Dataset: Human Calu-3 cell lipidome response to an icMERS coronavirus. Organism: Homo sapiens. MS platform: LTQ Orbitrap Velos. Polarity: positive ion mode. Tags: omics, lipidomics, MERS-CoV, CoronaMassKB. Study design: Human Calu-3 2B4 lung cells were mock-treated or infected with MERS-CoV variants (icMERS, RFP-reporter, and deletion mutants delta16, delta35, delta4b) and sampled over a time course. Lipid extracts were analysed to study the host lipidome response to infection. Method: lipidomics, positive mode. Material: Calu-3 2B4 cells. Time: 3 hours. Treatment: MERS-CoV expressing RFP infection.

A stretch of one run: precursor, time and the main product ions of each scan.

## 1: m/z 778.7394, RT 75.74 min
| m/z | rel. int. |
|---|---|
| 105.0701 | 7 |
| 109.0062 | 5 |
| 119.0865 | 7 |
| 121.1105 | 6 |
| 161.2066 | 6 |
| 184.0743 | 21 |
| 185.0774 | 8 |
| 198.2450 | 5 |
| 240.0699 | 5 |
| 294.3130 | 10 |
| 318.2174 | 6 |
| 330.8575 | 5 |
| 387.2897 | 100 |
| 389.3003 | 6 |
| 392.2926 | 18 |
| 410.0384 | 5 |
| 410.0631 | 5 |
| 417.7260 | 5 |
| 519.2255 | 6 |
| 610.9271 | 7 |
| 636.1236 | 5 |
| 654.6125 | 13 |

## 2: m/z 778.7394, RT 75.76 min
| m/z | rel. int. |
|---|---|
| 369.3987 | 11 |
| 387.3770 | 42 |
| 390.3988 | 17 |
| 391.7185 | 8 |
| 392.3668 | 100 |
| 393.3262 | 15 |
| 394.3530 | 9 |
| 418.4985 | 18 |
| 507.5484 | 14 |
| 637.7322 | 30 |
| 654.8052 | 26 |
| 655.8270 | 11 |
| 693.7657 | 8 |
| 718.8585 | 13 |
| 719.6297 | 9 |
| 721.0082 | 11 |
| 735.7258 | 11 |
| 736.5961 | 7 |
| 743.6188 | 31 |
| 760.2088 | 6 |
| 760.8867 | 65 |
| 761.8989 | 30 |

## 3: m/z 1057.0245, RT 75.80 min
| m/z | rel. int. |
|---|---|
| 668.2036 | 10 |
| 673.9241 | 17 |
| 701.7256 | 13 |
| 706.6787 | 9 |
| 714.7393 | 10 |
| 753.5439 | 11 |
| 757.9030 | 59 |
| 802.2771 | 9 |
| 825.5078 | 11 |
| 865.0948 | 10 |
| 869.2669 | 10 |
| 894.8994 | 10 |
| 939.1323 | 9 |
| 997.0698 | 27 |
| 997.7399 | 19 |
| 1014.6601 | 13 |
| 1020.2399 | 18 |
| 1021.1293 | 12 |
| 1022.1887 | 12 |
| 1039.1682 | 100 |
| 1040.1180 | 85 |
| 1047.4009 | 17 |

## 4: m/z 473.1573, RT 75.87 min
| m/z | rel. int. |
|---|---|
| 95.0844 | 3 |
| 103.0754 | 5 |
| 116.9680 | 25 |
| 134.9786 | 3 |
| 137.1546 | 2 |
| 157.8696 | 2 |
| 181.0852 | 3 |
| 195.0362 | 100 |
| 235.7758 | 3 |
| 237.0832 | 19 |
| 267.1234 | 3 |
| 305.0936 | 13 |
| 319.1123 | 4 |
| 361.1570 | 46 |
| 387.1207 | 3 |
| 417.2192 | 47 |
| 424.8332 | 3 |
| 465.0860 | 3 |

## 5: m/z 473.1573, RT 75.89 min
| m/z | rel. int. |
|---|---|
| 103.0847 | 2 |
| 194.9766 | 6 |
| 211.1621 | 2 |
| 237.0440 | 100 |
| 251.2540 | 2 |
| 315.1083 | 2 |
| 325.2783 | 2 |
| 361.2132 | 2 |
| 373.2721 | 2 |
| 385.3161 | 4 |
| 399.1326 | 5 |
| 411.3762 | 2 |
| 412.3391 | 2 |
| 413.2271 | 8 |
| 414.3378 | 2 |
| 415.2820 | 6 |
| 417.2636 | 68 |
| 430.6902 | 3 |
| 437.2850 | 6 |
| 454.3444 | 11 |
| 455.3820 | 30 |
| 456.3190 | 8 |

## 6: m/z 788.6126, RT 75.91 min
| m/z | rel. int. |
|---|---|
| 183.9796 | 100 |
| 184.9621 | 3 |
| 186.0302 | 2 |
| 449.4817 | 2 |
| 504.3952 | 2 |
| 552.6743 | 11 |
| 587.7377 | 3 |
| 603.6501 | 7 |
| 647.7062 | 11 |
| 648.5701 | 2 |
| 703.3914 | 5 |
| 726.8224 | 2 |
| 727.8317 | 4 |
| 728.6954 | 5 |
| 729.6850 | 13 |
| 730.5759 | 5 |
| 744.6436 | 2 |
| 745.6104 | 6 |
| 752.7525 | 2 |
| 753.5930 | 2 |
| 770.5766 | 24 |
| 771.7875 | 13 |

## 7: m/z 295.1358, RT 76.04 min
| m/z | rel. int. |
|---|---|
| 95.0856 | 59 |
| 97.1013 | 37 |
| 109.1013 | 61 |
| 116.9676 | 47 |
| 123.0801 | 85 |
| 123.1178 | 40 |
| 137.0960 | 58 |
| 138.0009 | 64 |
| 138.0916 | 36 |
| 149.1330 | 48 |
| 177.1357 | 38 |
| 178.9737 | 88 |
| 179.0263 | 68 |
| 179.1061 | 43 |
| 180.9167 | 76 |
| 193.0320 | 59 |
| 207.0994 | 100 |
| 237.1096 | 33 |
| 277.1364 | 67 |
| 277.1635 | 40 |
| 277.1982 | 96 |
| 277.2643 | 73 |

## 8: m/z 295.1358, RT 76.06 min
| m/z | rel. int. |
|---|---|
| 123.0416 | 10 |
| 137.0586 | 3 |
| 149.1514 | 4 |
| 157.0903 | 4 |
| 177.0474 | 3 |
| 179.0759 | 8 |
| 209.1852 | 3 |
| 211.1789 | 4 |
| 219.1567 | 4 |
| 221.1477 | 8 |
| 231.2293 | 3 |
| 235.1512 | 16 |
| 237.1105 | 32 |
| 249.2356 | 6 |
| 251.2068 | 5 |
| 252.2444 | 4 |
| 253.1345 | 10 |
| 259.2400 | 12 |
| 267.2482 | 5 |
| 276.1360 | 4 |
| 277.1832 | 100 |
| 278.1558 | 12 |

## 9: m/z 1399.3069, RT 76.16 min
| m/z | rel. int. |
|---|---|
| 395.4356 | 7 |
| 423.4678 | 5 |
| 463.4677 | 12 |
| 489.5955 | 6 |
| 613.7113 | 5 |
| 645.6914 | 10 |
| 681.8516 | 6 |
| 823.8411 | 6 |
| 885.9540 | 7 |
| 940.0244 | 5 |
| 954.0679 | 10 |
| 1096.1898 | 9 |
| 1190.5277 | 6 |
| 1226.4678 | 9 |
| 1286.3409 | 5 |
| 1338.4749 | 6 |
| 1339.3112 | 6 |
| 1357.4188 | 7 |
| 1381.1512 | 37 |
| 1382.3573 | 100 |
| 1383.0648 | 9 |
| 1397.6744 | 6 |

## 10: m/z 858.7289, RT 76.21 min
| m/z | rel. int. |
|---|---|
| 184.0066 | 100 |
| 185.0317 | 2 |
| 504.4949 | 2 |
| 574.7560 | 3 |
| 594.5917 | 1 |
| 600.6165 | 1 |
| 602.3431 | 2 |
| 622.8574 | 4 |
| 673.6617 | 2 |
| 675.9042 | 1 |
| 717.9641 | 2 |
| 773.7362 | 2 |
| 774.3961 | 1 |
| 798.7843 | 5 |
| 799.6766 | 8 |
| 800.8661 | 3 |
| 801.8958 | 2 |
| 814.8373 | 2 |
| 816.0341 | 1 |
| 823.2155 | 2 |
| 840.7915 | 12 |
| 841.7099 | 6 |

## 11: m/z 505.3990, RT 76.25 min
| m/z | rel. int. |
|---|---|
| 227.1279 | 4 |
| 351.1038 | 3 |
| 365.3223 | 3 |
| 369.4550 | 3 |
| 373.3790 | 3 |
| 417.2848 | 9 |
| 429.4497 | 4 |
| 443.4638 | 6 |
| 444.8780 | 9 |
| 445.5305 | 13 |
| 447.3230 | 13 |
| 450.2133 | 3 |
| 459.5167 | 4 |
| 461.3817 | 8 |
| 463.3293 | 8 |
| 469.5049 | 13 |
| 470.3529 | 3 |
| 473.5355 | 3 |
| 478.4045 | 3 |
| 487.4339 | 100 |
| 488.4210 | 25 |
| 496.9973 | 27 |

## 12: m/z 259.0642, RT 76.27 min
| m/z | rel. int. |
|---|---|
| 103.0201 | 10 |
| 105.0651 | 8 |
| 109.1268 | 9 |
| 119.0212 | 11 |
| 135.0807 | 12 |
| 140.9168 | 19 |
| 156.8551 | 12 |
| 163.0684 | 12 |
| 171.0726 | 10 |
| 173.1736 | 12 |
| 181.0787 | 19 |
| 185.1573 | 12 |
| 199.1167 | 64 |
| 200.0854 | 8 |
| 201.1383 | 26 |
| 213.1734 | 14 |
| 215.1520 | 19 |
| 217.0592 | 40 |
| 223.1783 | 10 |
| 231.1023 | 16 |
| 241.1590 | 100 |
| 242.0754 | 63 |

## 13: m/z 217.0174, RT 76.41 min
| m/z | rel. int. |
|---|---|
| 105.0190 | 1 |
| 115.1484 | 13 |
| 123.1109 | 1 |
| 129.0086 | 4 |
| 130.0618 | 2 |
| 133.0750 | 2 |
| 139.0361 | 3 |
| 155.0753 | 31 |
| 156.1576 | 3 |
| 157.0455 | 100 |
| 158.1315 | 6 |
| 159.1311 | 3 |
| 161.1067 | 6 |
| 163.0347 | 2 |
| 173.0576 | 54 |
| 175.1588 | 10 |
| 175.9596 | 6 |
| 189.1745 | 2 |
| 198.0646 | 5 |
| 199.0770 | 60 |

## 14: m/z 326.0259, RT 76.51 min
| m/z | rel. int. |
|---|---|
| 222.9943 | 5 |
| 223.9784 | 8 |
| 224.9793 | 33 |
| 248.9735 | 2 |
| 265.0052 | 2 |
| 266.0062 | 42 |
| 266.9898 | 100 |

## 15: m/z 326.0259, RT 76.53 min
| m/z | rel. int. |
|---|---|
| 181.1508 | 6 |
| 183.0791 | 4 |
| 194.1569 | 4 |
| 233.2238 | 5 |
| 237.2392 | 6 |
| 240.1359 | 5 |
| 241.1461 | 5 |
| 252.2051 | 7 |
| 265.1110 | 10 |
| 265.9998 | 100 |
| 267.0083 | 36 |
| 268.0525 | 8 |
| 280.3373 | 8 |
| 282.3073 | 5 |
| 283.2558 | 8 |
| 284.1481 | 8 |
| 290.2118 | 7 |
| 291.2808 | 6 |
| 298.3150 | 4 |
| 307.2926 | 39 |
| 308.2467 | 77 |
| 309.2400 | 21 |

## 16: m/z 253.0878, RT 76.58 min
| m/z | rel. int. |
|---|---|
| 123.0963 | 3 |
| 137.0893 | 3 |
| 138.1254 | 8 |
| 139.0754 | 2 |
| 151.0308 | 3 |
| 153.0762 | 3 |
| 165.1623 | 3 |
| 168.9532 | 13 |
| 177.0966 | 4 |
| 178.1792 | 7 |
| 179.0998 | 3 |
| 189.1392 | 5 |
| 192.9780 | 59 |
| 194.1678 | 3 |
| 195.0321 | 33 |
| 196.0975 | 24 |
| 207.1724 | 9 |
| 209.2127 | 3 |
| 211.0121 | 100 |
| 225.1914 | 2 |
| 235.1483 | 81 |
| 236.1081 | 17 |

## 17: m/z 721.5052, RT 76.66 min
| m/z | rel. int. |
|---|---|
| 91.1167 | 2 |
| 160.9998 | 2 |
| 184.0734 | 100 |
| 185.0773 | 9 |
| 186.0863 | 2 |
| 316.8478 | 2 |
| 678.6011 | 2 |
| 709.2491 | 2 |

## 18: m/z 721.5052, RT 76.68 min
| m/z | rel. int. |
|---|---|
| 184.0294 | 42 |
| 185.1011 | 9 |
| 463.4010 | 7 |
| 575.6066 | 7 |
| 597.6180 | 18 |
| 605.3374 | 10 |
| 633.4581 | 8 |
| 636.2629 | 18 |
| 637.1607 | 8 |
| 660.7235 | 14 |
| 661.5522 | 45 |
| 662.5987 | 13 |
| 663.5974 | 26 |
| 664.5366 | 7 |
| 677.6312 | 9 |
| 679.6547 | 9 |
| 684.4700 | 7 |
| 685.5432 | 15 |
| 686.5183 | 8 |
| 702.6828 | 25 |
| 703.6413 | 100 |
| 704.6274 | 33 |

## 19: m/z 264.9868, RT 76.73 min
| m/z | rel. int. |
|---|---|
| 95.0854 | 4 |
| 97.1011 | 4 |
| 109.1012 | 4 |
| 111.0805 | 2 |
| 111.1168 | 2 |
| 121.1014 | 2 |
| 123.1170 | 2 |
| 135.1171 | 3 |
| 137.1327 | 1 |
| 149.1326 | 2 |
| 151.1477 | 1 |
| 163.1487 | 2 |
| 221.9929 | 13 |
| 222.9770 | 100 |
| 223.9785 | 33 |
| 224.9791 | 7 |
| 241.9878 | 3 |
| 246.1501 | 1 |
| 247.2424 | 7 |
| 247.9723 | 3 |
| 251.9836 | 2 |
| 264.9869 | 37 |

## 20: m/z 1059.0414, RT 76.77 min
| m/z | rel. int. |
|---|---|
| 399.2515 | 15 |
| 646.9308 | 29 |
| 698.7362 | 20 |
| 746.5142 | 17 |
| 761.7312 | 15 |
| 766.9948 | 18 |
| 897.2174 | 37 |
| 923.8691 | 16 |
| 930.5971 | 21 |
| 944.7457 | 19 |
| 971.7879 | 20 |
| 973.4641 | 25 |
| 974.2653 | 73 |
| 998.8988 | 86 |
| 999.7967 | 41 |
| 1001.0594 | 34 |
| 1001.6807 | 17 |
| 1023.2185 | 23 |
| 1024.1259 | 24 |
| 1029.5344 | 38 |
| 1040.8151 | 100 |
| 1042.0258 | 99 |

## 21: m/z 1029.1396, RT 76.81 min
| m/z | rel. int. |
|---|---|
| 629.8058 | 10 |
| 631.5002 | 10 |
| 633.5228 | 11 |
| 729.8098 | 13 |
| 763.5914 | 11 |
| 835.5695 | 13 |
| 868.0082 | 17 |
| 868.9056 | 18 |
| 882.8099 | 10 |
| 938.0923 | 13 |
| 941.7501 | 19 |
| 944.4795 | 32 |
| 966.6768 | 18 |
| 968.9994 | 36 |
| 969.9815 | 12 |
| 972.2683 | 11 |
| 973.0983 | 10 |
| 993.7931 | 15 |
| 998.4355 | 15 |
| 999.3353 | 11 |
| 1010.8709 | 97 |
| 1011.9327 | 100 |

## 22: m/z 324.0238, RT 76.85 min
| m/z | rel. int. |
|---|---|
| 179.1121 | 6 |
| 180.1159 | 12 |
| 196.1696 | 8 |
| 209.2045 | 7 |
| 210.1669 | 7 |
| 222.2155 | 7 |
| 225.2866 | 8 |
| 239.0329 | 9 |
| 249.1537 | 9 |
| 263.2139 | 14 |
| 264.0924 | 56 |
| 265.0370 | 59 |
| 266.0739 | 14 |
| 267.2313 | 10 |
| 268.1809 | 7 |
| 277.3231 | 6 |
| 278.3041 | 13 |
| 281.1779 | 8 |
| 282.2424 | 20 |
| 305.3380 | 56 |
| 306.3058 | 100 |
| 307.2744 | 28 |

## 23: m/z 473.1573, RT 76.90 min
| m/z | rel. int. |
|---|---|
| 103.0756 | 8 |
| 116.9681 | 12 |
| 118.8442 | 3 |
| 123.1180 | 3 |
| 136.8899 | 3 |
| 150.8982 | 3 |
| 154.9842 | 3 |
| 181.0829 | 3 |
| 191.0396 | 2 |
| 195.0363 | 100 |
| 207.0979 | 4 |
| 237.0832 | 47 |
| 248.8760 | 3 |
| 283.9423 | 3 |
| 305.0967 | 5 |
| 325.1611 | 3 |
| 341.1508 | 3 |
| 361.1575 | 36 |
| 365.9659 | 3 |
| 399.2004 | 4 |
| 417.2193 | 79 |
| 464.7848 | 3 |

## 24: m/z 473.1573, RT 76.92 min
| m/z | rel. int. |
|---|---|
| 195.0220 | 4 |
| 237.0444 | 100 |
| 255.1070 | 2 |
| 267.1685 | 2 |
| 385.4428 | 3 |
| 388.1352 | 4 |
| 395.4071 | 2 |
| 399.4296 | 3 |
| 401.3976 | 2 |
| 413.3436 | 10 |
| 414.2272 | 3 |
| 415.2289 | 10 |
| 416.2512 | 3 |
| 417.2577 | 61 |
| 429.3162 | 2 |
| 430.2264 | 2 |
| 431.2352 | 2 |
| 435.2129 | 2 |
| 437.4203 | 4 |
| 455.4408 | 15 |
| 456.4224 | 6 |
| 464.3875 | 2 |

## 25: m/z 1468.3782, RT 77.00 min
| m/z | rel. int. |
|---|---|
| 586.7874 | 19 |
| 724.7548 | 35 |
| 733.7781 | 19 |
| 798.9257 | 23 |
| 861.6968 | 18 |
| 865.0134 | 18 |
| 875.4536 | 29 |
| 877.5892 | 33 |
| 901.4742 | 17 |
| 905.9073 | 20 |
| 1054.9407 | 19 |
| 1252.2880 | 26 |
| 1324.3749 | 18 |
| 1379.5088 | 32 |
| 1394.4688 | 34 |
| 1396.2919 | 18 |
| 1406.6000 | 23 |
| 1408.3934 | 30 |
| 1425.9843 | 28 |
| 1433.5129 | 23 |
| 1450.3976 | 22 |
| 1451.5374 | 100 |

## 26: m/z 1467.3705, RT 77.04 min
| m/z | rel. int. |
|---|---|
| 427.4375 | 19 |
| 603.8455 | 16 |
| 664.6752 | 43 |
| 679.7399 | 19 |
| 875.5929 | 18 |
| 877.0763 | 18 |
| 877.7018 | 33 |
| 878.7749 | 31 |
| 901.5834 | 20 |
| 906.7793 | 24 |
| 1120.2799 | 17 |
| 1185.8729 | 55 |
| 1206.6449 | 17 |
| 1215.6117 | 17 |
| 1293.0642 | 28 |
| 1332.5193 | 21 |
| 1397.7574 | 21 |
| 1407.7308 | 26 |
| 1415.6306 | 19 |
| 1449.5403 | 100 |
| 1450.4047 | 35 |
| 1458.6658 | 34 |

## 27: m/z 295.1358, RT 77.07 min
| m/z | rel. int. |
|---|---|
| 123.0788 | 4 |
| 137.1037 | 6 |
| 149.1929 | 4 |
| 165.0960 | 5 |
| 167.0569 | 6 |
| 177.0891 | 5 |
| 179.0623 | 10 |
| 193.1984 | 5 |
| 197.1428 | 4 |
| 207.2581 | 4 |
| 219.2398 | 4 |
| 221.0994 | 11 |
| 233.1643 | 5 |
| 235.1563 | 30 |
| 237.1302 | 19 |
| 239.1719 | 4 |
| 249.2093 | 7 |
| 253.2342 | 9 |
| 259.3190 | 6 |
| 267.1825 | 4 |
| 277.2321 | 100 |
| 278.1881 | 13 |

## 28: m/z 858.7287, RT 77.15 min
| m/z | rel. int. |
|---|---|
| 183.9558 | 100 |
| 478.4039 | 2 |
| 504.4819 | 4 |
| 573.4268 | 2 |
| 574.3571 | 2 |
| 575.0709 | 2 |
| 594.5244 | 2 |
| 602.1976 | 4 |
| 622.8414 | 2 |
| 673.5782 | 3 |
| 675.6505 | 3 |
| 717.7163 | 3 |
| 773.6047 | 4 |
| 798.7073 | 3 |
| 799.7077 | 8 |
| 800.7805 | 2 |
| 801.4392 | 3 |
| 814.7162 | 2 |
| 822.7054 | 3 |
| 824.0319 | 2 |
| 840.6637 | 17 |
| 841.6720 | 7 |

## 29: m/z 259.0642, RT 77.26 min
| m/z | rel. int. |
|---|---|
| 109.0158 | 15 |
| 133.0900 | 13 |
| 134.9956 | 9 |
| 137.0239 | 10 |
| 145.0981 | 8 |
| 151.0090 | 11 |
| 156.9045 | 38 |
| 165.1499 | 13 |
| 173.1382 | 9 |
| 185.1158 | 12 |
| 189.1877 | 11 |
| 195.9405 | 7 |
| 199.1396 | 43 |
| 201.1004 | 23 |
| 202.1814 | 8 |
| 203.1250 | 28 |
| 216.0441 | 12 |
| 217.0733 | 72 |
| 231.2856 | 12 |
| 240.2200 | 17 |
| 241.1194 | 100 |
| 242.1853 | 42 |

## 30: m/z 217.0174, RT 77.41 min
| m/z | rel. int. |
|---|---|
| 85.0720 | 2 |
| 115.0946 | 4 |
| 116.0107 | 2 |
| 123.1579 | 3 |
| 129.1573 | 4 |
| 135.0439 | 3 |
| 155.0329 | 39 |
| 156.0483 | 2 |
| 157.0039 | 100 |
| 157.9200 | 16 |
| 159.1120 | 4 |
| 161.1033 | 5 |
| 171.2183 | 2 |
| 173.0973 | 36 |
| 174.1310 | 5 |
| 175.1607 | 3 |
| 175.9920 | 5 |
| 183.1312 | 2 |
| 189.1044 | 7 |
| 198.1461 | 4 |
| 199.1163 | 42 |
| 200.1487 | 4 |

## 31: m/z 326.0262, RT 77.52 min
| m/z | rel. int. |
|---|---|
| 222.9938 | 4 |
| 223.9787 | 7 |
| 224.9792 | 35 |
| 233.1652 | 1 |
| 248.9734 | 2 |
| 265.0052 | 2 |
| 266.0061 | 42 |
| 266.9897 | 100 |
| 284.9999 | 1 |

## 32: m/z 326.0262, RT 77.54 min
| m/z | rel. int. |
|---|---|
| 125.1143 | 3 |
| 180.9819 | 4 |
| 238.2830 | 4 |
| 241.0251 | 5 |
| 248.1164 | 4 |
| 251.1967 | 3 |
| 252.1650 | 3 |
| 253.1756 | 4 |
| 263.2442 | 4 |
| 264.2582 | 4 |
| 265.1252 | 11 |
| 265.9807 | 100 |
| 267.1014 | 28 |
| 268.1694 | 10 |
| 281.2585 | 4 |
| 284.2145 | 10 |
| 289.3248 | 4 |
| 290.3138 | 5 |
| 291.2552 | 3 |
| 307.1941 | 32 |
| 308.2076 | 44 |
| 309.3032 | 11 |

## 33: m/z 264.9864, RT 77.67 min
| m/z | rel. int. |
|---|---|
| 95.0853 | 2 |
| 97.1010 | 3 |
| 109.1010 | 3 |
| 111.0805 | 1 |
| 111.1167 | 2 |
| 121.1012 | 1 |
| 123.1168 | 2 |
| 135.1171 | 2 |
| 149.1330 | 2 |
| 205.9733 | 1 |
| 207.0032 | 2 |
| 221.9928 | 12 |
| 222.9770 | 100 |
| 223.9785 | 28 |
| 224.9787 | 4 |
| 241.9879 | 2 |
| 247.1672 | 1 |
| 247.2426 | 8 |
| 247.9725 | 4 |
| 251.9827 | 1 |
| 264.9870 | 73 |

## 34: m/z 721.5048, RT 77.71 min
| m/z | rel. int. |
|---|---|
| 184.0007 | 50 |
| 338.4162 | 11 |
| 566.8407 | 13 |
| 567.7590 | 29 |
| 580.6785 | 15 |
| 597.7053 | 45 |
| 603.5530 | 15 |
| 636.2713 | 17 |
| 637.2225 | 15 |
| 644.8118 | 10 |
| 646.8314 | 12 |
| 661.3841 | 74 |
| 662.3831 | 18 |
| 663.5037 | 33 |
| 664.6896 | 15 |
| 665.6597 | 14 |
| 675.5032 | 11 |
| 679.7532 | 12 |
| 685.7721 | 32 |
| 702.8470 | 15 |
| 703.7711 | 100 |
| 704.8667 | 38 |

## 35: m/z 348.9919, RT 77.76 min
| m/z | rel. int. |
|---|---|
| 95.0852 | 61 |
| 109.1007 | 100 |
| 119.0859 | 43 |
| 123.0812 | 77 |
| 136.9833 | 46 |
| 138.0012 | 60 |
| 149.1324 | 52 |
| 184.9851 | 64 |
| 220.0155 | 40 |
| 223.9741 | 35 |
| 246.0220 | 36 |
| 246.7706 | 75 |
| 261.7749 | 45 |
| 288.9872 | 61 |
| 326.7725 | 39 |
| 331.2387 | 75 |

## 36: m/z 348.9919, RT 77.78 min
| m/z | rel. int. |
|---|---|
| 123.0887 | 5 |
| 149.0483 | 8 |
| 195.1667 | 5 |
| 219.1857 | 5 |
| 221.0593 | 7 |
| 233.1168 | 7 |
| 264.0535 | 5 |
| 266.9884 | 14 |
| 275.1644 | 11 |
| 289.0579 | 33 |
| 290.1871 | 8 |
| 291.1470 | 21 |
| 292.1904 | 6 |
| 302.6859 | 5 |
| 303.3567 | 10 |
| 306.3819 | 11 |
| 307.1599 | 10 |
| 313.2478 | 6 |
| 321.3103 | 7 |
| 330.2392 | 26 |
| 331.2941 | 100 |
| 332.3017 | 25 |

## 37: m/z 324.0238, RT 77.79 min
| m/z | rel. int. |
|---|---|
| 138.0006 | 1 |
| 179.0271 | 2 |
| 180.0246 | 1 |
| 222.9770 | 18 |
| 224.9786 | 1 |
| 239.0004 | 3 |
| 264.0036 | 45 |
| 264.9874 | 100 |
| 306.1698 | 1 |

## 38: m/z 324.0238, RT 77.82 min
| m/z | rel. int. |
|---|---|
| 177.9936 | 11 |
| 179.0157 | 15 |
| 179.9699 | 18 |
| 181.0085 | 7 |
| 209.0835 | 6 |
| 211.1383 | 5 |
| 235.1729 | 9 |
| 238.9555 | 16 |
| 240.0897 | 5 |
| 250.1277 | 10 |
| 264.1071 | 71 |
| 265.0077 | 54 |
| 266.0863 | 21 |
| 279.2199 | 6 |
| 280.0444 | 8 |
| 281.2326 | 9 |
| 282.1514 | 13 |
| 288.3049 | 17 |
| 296.2377 | 6 |
| 305.2328 | 54 |
| 306.2806 | 100 |
| 307.1783 | 35 |

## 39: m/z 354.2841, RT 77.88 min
| m/z | rel. int. |
|---|---|
| 103.0465 | 100 |
| 164.1667 | 1 |
| 175.0681 | 56 |
| 181.2029 | 2 |
| 182.9643 | 2 |
| 209.9015 | 2 |
| 222.1637 | 2 |
| 234.2058 | 2 |
| 253.1972 | 1 |
| 266.2014 | 2 |
| 267.1683 | 2 |
| 272.1137 | 2 |
| 280.3409 | 2 |
| 294.2010 | 5 |
| 295.1163 | 4 |
| 296.1865 | 4 |
| 297.2114 | 4 |
| 311.2669 | 1 |
| 312.2853 | 1 |
| 319.3197 | 1 |
| 336.4094 | 23 |
| 337.3018 | 29 |

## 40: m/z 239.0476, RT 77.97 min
| m/z | rel. int. |
|---|---|
| 116.9681 | 43 |
| 117.9713 | 16 |
| 120.9740 | 2 |
| 134.9789 | 3 |
| 135.9820 | 1 |
| 138.0006 | 40 |
| 138.9844 | 3 |
| 139.1122 | 1 |
| 152.9898 | 2 |
| 156.0113 | 4 |
| 162.0007 | 24 |
| 179.0272 | 74 |
| 180.0110 | 5 |
| 180.9951 | 32 |
| 182.1542 | 10 |
| 195.0364 | 45 |
| 196.0398 | 100 |
| 196.1693 | 3 |
| 197.0408 | 47 |
| 221.2023 | 3 |
| 222.1851 | 4 |

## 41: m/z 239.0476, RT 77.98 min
| m/z | rel. int. |
|---|---|
| 89.0656 | 2 |
| 123.1064 | 2 |
| 124.1580 | 2 |
| 133.1321 | 6 |
| 137.1175 | 1 |
| 138.1458 | 3 |
| 164.1411 | 3 |
| 165.0505 | 2 |
| 167.1394 | 1 |
| 177.1566 | 2 |
| 179.0000 | 100 |
| 180.0972 | 2 |
| 181.0690 | 6 |
| 182.2306 | 9 |
| 193.2120 | 4 |
| 195.0234 | 18 |
| 196.0550 | 45 |
| 197.0232 | 33 |
| 203.1299 | 3 |
| 220.2077 | 3 |
| 221.1679 | 29 |
| 222.1662 | 9 |

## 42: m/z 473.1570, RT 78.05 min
| m/z | rel. int. |
|---|---|
| 92.8847 | 3 |
| 103.0754 | 9 |
| 104.9922 | 8 |
| 116.9678 | 10 |
| 118.1375 | 4 |
| 123.0804 | 4 |
| 133.8467 | 4 |
| 166.1723 | 4 |
| 177.9459 | 3 |
| 195.0362 | 100 |
| 237.0830 | 58 |
| 267.1225 | 6 |
| 284.8437 | 3 |
| 296.9437 | 9 |
| 305.0953 | 6 |
| 361.1575 | 42 |
| 399.2608 | 3 |
| 417.2195 | 88 |
| 421.8474 | 3 |

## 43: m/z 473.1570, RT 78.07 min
| m/z | rel. int. |
|---|---|
| 194.9810 | 6 |
| 237.0449 | 100 |
| 259.1523 | 2 |
| 311.2505 | 3 |
| 315.0557 | 3 |
| 325.1765 | 2 |
| 384.3063 | 2 |
| 385.3658 | 3 |
| 388.1115 | 5 |
| 389.0665 | 4 |
| 391.0185 | 3 |
| 399.3471 | 7 |
| 413.2239 | 20 |
| 415.1002 | 12 |
| 416.2454 | 3 |
| 417.2775 | 78 |
| 429.2703 | 2 |
| 431.3268 | 3 |
| 437.4643 | 4 |
| 454.5023 | 10 |
| 455.4013 | 28 |
| 456.2155 | 5 |

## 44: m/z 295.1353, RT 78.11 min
| m/z | rel. int. |
|---|---|
| 109.1046 | 5 |
| 123.0112 | 9 |
| 159.0670 | 4 |
| 177.1906 | 6 |
| 178.9245 | 23 |
| 183.0669 | 5 |
| 193.0185 | 5 |
| 195.0685 | 5 |
| 207.2124 | 8 |
| 217.1765 | 4 |
| 219.1546 | 5 |
| 221.1185 | 9 |
| 233.1487 | 4 |
| 235.1278 | 17 |
| 237.0566 | 26 |
| 239.1741 | 7 |
| 249.2026 | 6 |
| 253.1017 | 10 |
| 259.2178 | 19 |
| 267.1945 | 7 |
| 277.1911 | 100 |
| 278.2433 | 11 |

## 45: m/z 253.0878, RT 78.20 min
| m/z | rel. int. |
|---|---|
| 59.0685 | 4 |
| 123.1019 | 3 |
| 125.0840 | 3 |
| 137.1340 | 3 |
| 138.1481 | 10 |
| 141.1190 | 3 |
| 168.9767 | 11 |
| 178.0675 | 5 |
| 179.1754 | 6 |
| 181.0984 | 3 |
| 193.0814 | 52 |
| 194.1228 | 4 |
| 195.0821 | 15 |
| 196.1270 | 18 |
| 207.1568 | 5 |
| 209.2619 | 4 |
| 210.2604 | 6 |
| 210.9833 | 100 |
| 217.1868 | 8 |
| 225.1798 | 3 |
| 235.1256 | 75 |
| 236.1909 | 14 |

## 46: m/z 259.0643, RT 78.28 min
| m/z | rel. int. |
|---|---|
| 123.1131 | 10 |
| 148.0079 | 8 |
| 149.0809 | 13 |
| 151.0849 | 8 |
| 156.9293 | 27 |
| 158.8686 | 14 |
| 173.9754 | 10 |
| 176.9324 | 27 |
| 198.1655 | 26 |
| 199.1954 | 32 |
| 202.0851 | 12 |
| 205.0506 | 11 |
| 213.0904 | 28 |
| 214.2221 | 17 |
| 215.1447 | 26 |
| 216.0929 | 14 |
| 216.9691 | 100 |
| 227.1364 | 15 |
| 231.1685 | 11 |
| 240.1711 | 36 |
| 241.1409 | 79 |
| 242.1788 | 49 |

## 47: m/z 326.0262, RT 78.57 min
| m/z | rel. int. |
|---|---|
| 222.9938 | 4 |
| 223.9784 | 7 |
| 224.9791 | 34 |
| 248.9734 | 2 |
| 265.0052 | 3 |
| 266.0061 | 41 |
| 266.9897 | 100 |

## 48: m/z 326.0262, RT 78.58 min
| m/z | rel. int. |
|---|---|
| 137.1241 | 3 |
| 181.0901 | 4 |
| 182.0818 | 3 |
| 183.1718 | 3 |
| 193.2372 | 3 |
| 223.1979 | 4 |
| 251.2621 | 3 |
| 253.3092 | 4 |
| 264.3254 | 2 |
| 265.1836 | 11 |
| 266.0060 | 100 |
| 266.9711 | 34 |
| 268.1518 | 7 |
| 269.2367 | 3 |
| 280.3020 | 2 |
| 282.1838 | 3 |
| 283.1609 | 4 |
| 289.2842 | 3 |
| 291.3477 | 6 |
| 307.2731 | 17 |
| 308.2966 | 40 |
| 309.2202 | 14 |

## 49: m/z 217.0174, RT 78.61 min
| m/z | rel. int. |
|---|---|
| 59.0217 | 15 |
| 111.0832 | 2 |
| 114.1268 | 3 |
| 115.0176 | 7 |
| 121.1120 | 2 |
| 142.0859 | 2 |
| 143.0198 | 3 |
| 147.1919 | 3 |
| 155.1205 | 35 |
| 157.0385 | 100 |
| 158.0341 | 15 |
| 171.0296 | 2 |
| 173.0763 | 43 |
| 174.1199 | 5 |
| 174.9648 | 5 |
| 176.0177 | 5 |
| 180.8509 | 5 |
| 189.0884 | 9 |
| 189.9792 | 4 |
| 198.1946 | 2 |
| 199.1538 | 54 |
| 200.0316 | 4 |

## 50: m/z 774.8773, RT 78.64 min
| m/z | rel. int. |
|---|---|
| 164.0084 | 1 |
| 184.0736 | 11 |
| 633.5200 | 1 |
| 731.4976 | 1 |
| 774.8790 | 100 |

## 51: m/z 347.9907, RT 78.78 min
| m/z | rel. int. |
|---|---|
| 203.2494 | 11 |
| 205.1396 | 10 |
| 217.2050 | 8 |
| 244.0385 | 9 |
| 249.1823 | 6 |
| 259.1683 | 18 |
| 263.1789 | 14 |
| 265.0962 | 6 |
| 265.9835 | 11 |
| 285.1533 | 8 |
| 287.0640 | 9 |
| 288.1217 | 25 |
| 289.2418 | 15 |
| 290.1799 | 34 |
| 302.2581 | 11 |
| 304.2222 | 16 |
| 305.2740 | 11 |
| 306.2292 | 18 |
| 307.0763 | 7 |
| 320.2615 | 12 |
| 329.2832 | 23 |
| 330.3674 | 100 |

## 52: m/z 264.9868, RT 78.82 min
| m/z | rel. int. |
|---|---|
| 95.0855 | 2 |
| 97.1011 | 3 |
| 109.1012 | 2 |
| 111.1167 | 1 |
| 121.1014 | 1 |
| 123.1169 | 1 |
| 135.1171 | 2 |
| 137.1327 | 1 |
| 149.1322 | 2 |
| 151.1486 | 1 |
| 163.1481 | 1 |
| 205.9739 | 1 |
| 207.0035 | 2 |
| 221.9929 | 8 |
| 222.9770 | 100 |
| 223.9784 | 22 |
| 224.9794 | 2 |
| 241.9880 | 2 |
| 247.2424 | 7 |
| 247.9723 | 3 |
| 264.9871 | 76 |

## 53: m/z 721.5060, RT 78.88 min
| m/z | rel. int. |
|---|---|
| 184.0222 | 28 |
| 469.3802 | 10 |
| 517.1469 | 9 |
| 533.4257 | 9 |
| 547.4006 | 9 |
| 576.6537 | 9 |
| 589.4247 | 10 |
| 597.6422 | 24 |
| 605.3896 | 9 |
| 623.5338 | 9 |
| 633.5973 | 15 |
| 636.2222 | 24 |
| 637.2671 | 25 |
| 639.4562 | 12 |
| 661.3927 | 81 |
| 662.4229 | 19 |
| 663.4335 | 32 |
| 664.4553 | 14 |
| 668.0955 | 10 |
| 685.5957 | 15 |
| 703.4592 | 100 |
| 704.6721 | 43 |

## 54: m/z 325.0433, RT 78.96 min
| m/z | rel. int. |
|---|---|
| 123.1153 | 6 |
| 137.0982 | 5 |
| 167.0541 | 4 |
| 179.1454 | 4 |
| 181.0108 | 9 |
| 183.1459 | 4 |
| 193.0436 | 6 |
| 237.1913 | 10 |
| 243.1391 | 6 |
| 251.2081 | 8 |
| 263.2431 | 7 |
| 264.0971 | 5 |
| 264.9973 | 100 |
| 266.0423 | 38 |
| 267.0931 | 30 |
| 279.2086 | 8 |
| 282.2163 | 4 |
| 283.2690 | 10 |
| 289.2222 | 18 |
| 306.2608 | 25 |
| 307.2348 | 85 |
| 308.2192 | 10 |

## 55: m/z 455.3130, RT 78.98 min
| m/z | rel. int. |
|---|---|
| 209.1266 | 9 |
| 251.1630 | 11 |
| 267.1219 | 13 |
| 281.1407 | 10 |
| 315.1847 | 23 |
| 323.0978 | 18 |
| 325.1944 | 23 |
| 329.2337 | 18 |
| 359.1646 | 13 |
| 367.2083 | 36 |
| 370.0366 | 19 |
| 371.1421 | 19 |
| 373.0479 | 20 |
| 374.1347 | 11 |
| 395.2443 | 58 |
| 396.2161 | 10 |
| 397.2292 | 30 |
| 413.1724 | 15 |
| 419.3053 | 17 |
| 436.4591 | 10 |
| 437.3534 | 100 |
| 438.3097 | 20 |

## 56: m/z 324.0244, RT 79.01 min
| m/z | rel. int. |
|---|---|
| 179.0266 | 2 |
| 180.0252 | 2 |
| 222.9769 | 18 |
| 239.0005 | 3 |
| 264.0035 | 43 |
| 264.9873 | 100 |

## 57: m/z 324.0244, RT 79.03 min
| m/z | rel. int. |
|---|---|
| 179.0693 | 25 |
| 179.9934 | 14 |
| 181.0264 | 7 |
| 195.1962 | 7 |
| 235.2870 | 6 |
| 239.1200 | 10 |
| 250.9934 | 7 |
| 263.2061 | 26 |
| 264.1068 | 78 |
| 265.0688 | 72 |
| 266.1645 | 19 |
| 267.1272 | 8 |
| 277.1952 | 9 |
| 278.1734 | 11 |
| 279.2651 | 6 |
| 281.1635 | 7 |
| 282.1376 | 10 |
| 288.1687 | 13 |
| 296.2607 | 9 |
| 305.2751 | 66 |
| 306.3230 | 100 |
| 307.3175 | 27 |

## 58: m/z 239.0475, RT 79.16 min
| m/z | rel. int. |
|---|---|
| 116.9681 | 61 |
| 117.9713 | 22 |
| 118.9742 | 2 |
| 120.9731 | 3 |
| 124.1127 | 2 |
| 134.9789 | 4 |
| 138.0006 | 55 |
| 138.9847 | 5 |
| 156.0112 | 5 |
| 162.0007 | 28 |
| 163.9686 | 2 |
| 179.0272 | 64 |
| 179.0768 | 2 |
| 180.0118 | 5 |
| 180.9951 | 36 |
| 182.1543 | 13 |
| 195.0364 | 44 |
| 196.0398 | 100 |
| 196.1698 | 4 |
| 197.0408 | 55 |
| 221.2013 | 3 |
| 222.1858 | 5 |

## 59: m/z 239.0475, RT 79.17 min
| m/z | rel. int. |
|---|---|
| 89.0337 | 2 |
| 97.0818 | 2 |
| 124.1365 | 3 |
| 133.0298 | 5 |
| 138.1515 | 4 |
| 151.1953 | 1 |
| 164.1726 | 2 |
| 165.1844 | 2 |
| 167.1685 | 2 |
| 178.0772 | 4 |
| 179.0066 | 100 |
| 181.0345 | 6 |
| 182.1745 | 11 |
| 193.1510 | 4 |
| 195.0397 | 23 |
| 196.0358 | 63 |
| 197.0392 | 37 |
| 203.2099 | 4 |
| 211.0029 | 2 |
| 220.0141 | 3 |
| 221.1967 | 40 |
| 222.2272 | 7 |

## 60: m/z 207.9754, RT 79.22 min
| m/z | rel. int. |
|---|---|
| 99.0841 | 21 |
| 111.1517 | 8 |
| 112.0802 | 14 |
| 121.0165 | 13 |
| 125.0849 | 22 |
| 135.1585 | 16 |
| 136.0877 | 14 |
| 147.1216 | 9 |
| 148.0035 | 22 |
| 149.1348 | 24 |
| 150.0650 | 15 |
| 151.0877 | 35 |
| 152.1557 | 25 |
| 162.1877 | 10 |
| 164.1801 | 36 |
| 165.1452 | 30 |
| 166.1774 | 59 |
| 167.1653 | 39 |
| 179.1743 | 10 |
| 180.2169 | 30 |
| 190.1903 | 34 |
| 191.0874 | 100 |

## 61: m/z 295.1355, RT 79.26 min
| m/z | rel. int. |
|---|---|
| 109.0669 | 5 |
| 123.0940 | 7 |
| 137.1258 | 5 |
| 177.1515 | 8 |
| 179.0597 | 23 |
| 181.1068 | 8 |
| 193.1715 | 5 |
| 207.0844 | 9 |
| 221.2342 | 8 |
| 235.1621 | 22 |
| 236.0966 | 7 |
| 237.0870 | 26 |
| 239.2250 | 7 |
| 241.2068 | 6 |
| 249.1973 | 9 |
| 251.2875 | 5 |
| 252.1748 | 5 |
| 253.2674 | 5 |
| 259.2914 | 11 |
| 276.2852 | 7 |
| 277.2121 | 100 |
| 278.1477 | 13 |

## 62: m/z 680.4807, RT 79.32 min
| m/z | rel. int. |
|---|---|
| 380.3707 | 6 |
| 434.4044 | 7 |
| 486.2950 | 7 |
| 534.6797 | 7 |
| 562.4915 | 7 |
| 568.4409 | 9 |
| 595.4337 | 12 |
| 598.1608 | 9 |
| 599.4008 | 12 |
| 619.8578 | 6 |
| 620.6549 | 46 |
| 621.6004 | 20 |
| 622.4135 | 29 |
| 623.0483 | 18 |
| 624.5249 | 35 |
| 636.6652 | 7 |
| 645.4410 | 11 |
| 650.4538 | 7 |
| 662.6095 | 100 |
| 663.5204 | 47 |
| 664.5151 | 9 |
| 671.7920 | 7 |

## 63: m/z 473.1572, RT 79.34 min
| m/z | rel. int. |
|---|---|
| 195.0820 | 5 |
| 236.9951 | 100 |
| 269.1798 | 3 |
| 287.1192 | 3 |
| 290.9068 | 6 |
| 315.2294 | 3 |
| 341.1974 | 3 |
| 384.3072 | 3 |
| 388.2113 | 7 |
| 389.0941 | 6 |
| 391.0735 | 3 |
| 399.3107 | 6 |
| 410.1718 | 3 |
| 413.1872 | 14 |
| 415.1682 | 9 |
| 416.2220 | 3 |
| 417.2347 | 63 |
| 427.3268 | 3 |
| 437.2358 | 5 |
| 454.5202 | 5 |
| 455.3514 | 29 |
| 456.2794 | 9 |
